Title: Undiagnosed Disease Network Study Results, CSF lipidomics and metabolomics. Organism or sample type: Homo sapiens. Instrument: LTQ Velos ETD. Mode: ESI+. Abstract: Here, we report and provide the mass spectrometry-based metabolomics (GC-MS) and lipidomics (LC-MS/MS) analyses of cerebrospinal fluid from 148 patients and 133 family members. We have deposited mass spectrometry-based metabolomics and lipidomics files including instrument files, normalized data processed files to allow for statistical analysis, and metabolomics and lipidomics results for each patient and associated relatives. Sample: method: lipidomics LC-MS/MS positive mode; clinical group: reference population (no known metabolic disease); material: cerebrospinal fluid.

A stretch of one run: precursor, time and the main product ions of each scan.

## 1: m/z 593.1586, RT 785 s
idx	m/z	abundance
1	355.0805	999
2	585.0972	303
3	371.1002	196
4	575.4644	177
5	577.2341	91
6	533.3586	67
7	574.5825	51
8	163.0073	50
9	535.3324	46
10	576.6041	43

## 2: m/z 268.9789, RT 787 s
idx	m/z	abundance
1	268.9794	999
2	213.1643	150
3	100.1122	41
4	181.0845	28
5	199.1492	28
6	227.1792	24
7	165.0905	22
8	233.1609	20
9	185.1326	20
10	251.1998	20
11	90.8883	19
12	164.1320	18
13	254.9543	18
14	108.9949	18
15	256.0083	18
16	215.0680	17
17	142.8432	17
18	183.0570	16
19	214.0990	16
20	200.9029	16

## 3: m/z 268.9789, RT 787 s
idx	m/z	abundance
1	251.0821	999
2	213.1476	721
3	233.2853	234
4	209.2111	221
5	227.2408	218
6	122.9973	180
7	169.1018	159
8	199.1707	141
9	211.1153	118
10	181.0895	116
11	210.1611	92
12	223.2619	90
13	241.1894	89
14	252.0347	85
15	191.2323	68
16	109.1275	66
17	151.1169	63
18	165.2056	50
19	69.0926	46
20	139.1763	45
21	95.1021	41
22	205.1462	41

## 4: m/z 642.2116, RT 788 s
idx	m/z	abundance
1	355.0705	999
2	237.0799	567
3	281.0518	246
4	285.0118	196
5	341.0201	187
6	359.0291	134
7	223.0644	126
8	299.0619	121
9	266.9994	119
10	149.0450	79
11	636.3798	68
12	326.6747	67
13	246.1023	67
14	504.0987	64
15	541.9910	64
16	372.9360	60
17	449.7142	60
18	254.2724	59

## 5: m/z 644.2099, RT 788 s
idx	m/z	abundance
1	595.0599	999
2	373.0805	270
3	609.2613	167
4	371.2324	141
5	357.0851	135
6	447.1635	121
7	372.1413	121
8	223.1899	78
9	445.1769	67
10	355.0766	55
11	579.1103	49
12	225.1185	42
13	355.8926	42

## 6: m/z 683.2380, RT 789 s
idx	m/z	abundance
1	594.8508	999
2	622.9935	474
3	625.3313	470
4	665.4747	343
5	375.9394	246
6	674.8091	224
7	460.8860	216
8	670.3212	211
9	666.3218	207
10	664.6557	204
11	638.8683	199
12	409.2221	195
13	624.6954	191
14	598.3809	190
15	596.0052	170
16	673.8914	152
17	429.2736	150
18	457.2913	148
19	472.7752	144
20	553.3925	130
21	648.3983	128
22	509.4236	127
23	639.5756	126
24	653.1585	122
25	647.4058	116
26	423.2547	116
27	401.1403	113
28	365.1128	111
29	568.1848	111
30	438.9171	109
31	465.3532	109
32	433.1406	108
33	537.2006	105
34	353.0968	104
35	441.3502	101
36	609.6177	94

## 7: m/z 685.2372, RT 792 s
idx	m/z	abundance
1	667.4389	999
2	668.5058	578
3	596.9888	213
4	627.2626	138
5	468.4171	113
6	599.7979	111
7	430.1176	94
8	439.3911	90
9	625.0862	84
10	600.7280	80
11	429.1492	72
12	555.2625	59
13	367.2989	56
14	623.1390	54
15	611.0930	54
16	440.3750	53
17	311.2408	49
18	497.2499	49
19	570.4088	45
20	569.2182	45
21	433.1519	45
22	385.2095	41
23	608.8943	40

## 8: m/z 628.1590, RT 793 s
idx	m/z	abundance
1	579.0909	999
2	611.2603	904
3	593.1382	364
4	610.6335	243
5	371.1373	132
6	445.0913	93
7	297.1379	55
8	543.2499	53
9	609.5745	45
10	315.0626	45
11	415.3470	43
12	477.3362	43

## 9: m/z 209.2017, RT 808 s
idx	m/z	abundance
1	191.0468	999
2	149.0005	621
3	167.0294	542
4	182.2113	368
5	139.1583	244
6	152.2014	156
7	151.1031	137
8	163.1877	119
9	100.1203	105
10	123.0922	78
11	113.1051	60
12	192.2403	58
13	124.0352	52
14	181.2189	50
15	121.0819	45

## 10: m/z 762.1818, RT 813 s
idx	m/z	abundance
1	534.9717	999
2	149.0453	559
3	221.0849	304
4	460.9521	288
5	400.9856	229
6	147.0661	175
7	239.0958	86
8	281.0522	81
9	167.0560	72
10	225.0435	65
11	418.9964	58
12	299.0625	55
13	355.0709	49
14	415.0374	46

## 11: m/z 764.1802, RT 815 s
idx	m/z	abundance
1	729.0403	999
2	713.0468	191
3	727.7923	42

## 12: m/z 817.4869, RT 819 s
idx	m/z	abundance
1	282.9638	999
2	535.4648	293
3	557.4777	270
4	575.4647	49
